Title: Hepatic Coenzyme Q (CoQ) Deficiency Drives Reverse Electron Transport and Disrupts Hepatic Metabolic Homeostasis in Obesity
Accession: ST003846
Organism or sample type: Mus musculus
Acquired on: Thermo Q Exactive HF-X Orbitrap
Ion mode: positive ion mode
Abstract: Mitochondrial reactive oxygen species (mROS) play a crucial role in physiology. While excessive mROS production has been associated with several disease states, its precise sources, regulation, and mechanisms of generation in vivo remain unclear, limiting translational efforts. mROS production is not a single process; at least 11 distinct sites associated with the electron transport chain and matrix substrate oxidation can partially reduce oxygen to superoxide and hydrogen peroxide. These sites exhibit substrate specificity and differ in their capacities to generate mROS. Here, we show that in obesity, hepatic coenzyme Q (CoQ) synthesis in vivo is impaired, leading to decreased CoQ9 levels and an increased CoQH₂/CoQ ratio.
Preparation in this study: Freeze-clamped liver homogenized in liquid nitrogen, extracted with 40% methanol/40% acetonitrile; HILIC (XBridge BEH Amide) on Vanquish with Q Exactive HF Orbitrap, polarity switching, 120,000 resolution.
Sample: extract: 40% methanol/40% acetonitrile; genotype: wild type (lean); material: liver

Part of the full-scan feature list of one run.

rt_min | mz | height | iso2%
12.64 | 219.018 | 1.5e4 | -
12.66 | 199.001 | 6.5e4 | -
12.66 | 255.980 | 2.3e4 | -
12.66 | 146.165 | 2.0e4 | -
12.66 | 140.032 | 1.7e4 | -
12.66 | 141.066 | 1.5e4 | -
12.68 | 97.077 | 4.5e4 | -
12.68 | 368.946 | 2.9e4 | -
12.68 | 115.954 | 2.3e4 | -
12.68 | 378.960 | 2.3e4 | -
12.68 | 217.054 | 2.2e4 | -
12.68 | 297.991 | 1.8e4 | -
12.68 | 392.907 | 1.8e4 | -
12.70 | 188.139 | 1.1e5 | -
12.70 | 156.981 | 3.3e4 | -
12.70 | 279.942 | 2.0e4 | -
12.70 | 181.974 | 1.5e4 | -
12.70 | 167.154 | 1.5e4 | -
12.72 | 362.929 | 2.7e4 | -
12.72 | 172.944 | 2.5e4 | -
12.72 | 196.145 | 1.9e4 | -
12.72 | 241.050 | 1.9e4 | -
12.72 | 280.926 | 1.7e4 | -
12.72 | 302.869 | 1.6e4 | -
12.75 | 179.064 | 4.4e4 | -
12.75 | 338.968 | 2.6e4 | -
12.75 | 159.970 | 1.8e4 | -
12.75 | 157.029 | 1.5e4 | -
12.77 | 296.957 | 2.9e4 | -
12.77 | 420.971 | 1.5e4 | -
12.79 | 310.904 | 7.1e4 | -
12.79 | 344.985 | 2.7e4 | -
12.79 | 182.081 | 1.6e4 | -
12.79 | 176.983 | 1.6e4 | -
12.82 | 131.962 | 2.0e5 | -
12.82 | 113.108 | 8.2e4 | -
12.82 | 302.974 | 5.8e4 | -
12.82 | 326.935 | 3.3e4 | -
12.82 | 158.093 | 1.9e4 | -
12.84 | 244.932 | 1.1e5 | -
12.84 | 89.072 | 4.0e4 | -
12.84 | 131.086 | 3.6e4 | -
12.84 | 344.880 | 2.8e4 | -
12.84 | 176.116 | 2.7e4 | -
12.84 | 156.962 | 2.2e4 | -
12.84 | 236.897 | 2.0e4 | -
12.84 | 84.045 | 1.6e4 | -
12.84 | 146.948 | 1.5e4 | -
12.86 | 95.061 | 2.5e4 | -
12.86 | 165.102 | 2.0e4 | -
12.86 | 402.921 | 1.9e4 | -
12.88 | 189.135 | 1.2e5 | -
12.88 | 93.045 | 2.2e4 | -
12.88 | 130.098 | 2.1e4 | -
12.91 | 192.102 | 5.1e4 | -
12.91 | 157.074 | 3.2e4 | -
12.91 | 348.071 | 2.1e4 | -
12.91 | 158.081 | 2.0e4 | -
12.91 | 252.123 | 1.9e4 | -
12.91 | 266.106 | 1.6e4 | -
12.96 | 111.075 | 2.7e4 | -
12.96 | 164.921 | 2.4e4 | -
12.96 | 142.939 | 1.7e4 | -
12.98 | 108.056 | 1.7e4 | -
13.00 | 240.916 | 1.6e4 | -
13.03 | 142.948 | 7.8e4 | -
13.03 | 242.907 | 2.3e4 | -
13.05 | 161.129 | 3.7e4 | -
13.05 | 126.092 | 3.3e4 | -
13.08 | 178.059 | 6.7e4 | -
13.08 | 179.064 | 3.5e4 | -
13.08 | 220.926 | 3.0e4 | -
13.08 | 143.118 | 2.6e4 | -
13.10 | 111.056 | 2.0e4 | -
13.10 | 399.347 | 1.5e4 | -
13.12 | 145.015 | 1.8e4 | -
13.12 | 242.973 | 1.7e4 | -
13.17 | 113.060 | 2.5e4 | -
13.17 | 97.065 | 1.6e4 | -
13.17 | 297.022 | 1.5e4 | -
13.22 | 123.595 | 2.0e5 | -
13.22 | 268.163 | 4.1e4 | -
13.22 | 229.155 | 2.7e4 | -
13.22 | 124.096 | 2.3e4 | -
13.22 | 193.144 | 1.9e4 | -
13.22 | 196.145 | 1.5e4 | -
13.24 | 194.118 | 1.4e5 | -
13.24 | 247.178 | 8.7e4 | -
13.24 | 117.103 | 3.2e4 | -
13.24 | 170.118 | 1.6e4 | -
13.27 | 193.132 | 3.1e4 | -
13.27 | 72.045 | 1.5e4 | -
13.34 | 303.087 | 1.9e4 | -
13.34 | 153.101 | 1.6e4 | -
13.39 | 174.124 | 1.8e4 | -
13.41 | 227.035 | 2.1e4 | -
13.41 | 235.100 | 2.0e4 | -
13.43 | 224.095 | 4.8e4 | -
13.43 | 322.213 | 3.3e4 | -
13.46 | 170.093 | 8.1e4 | -
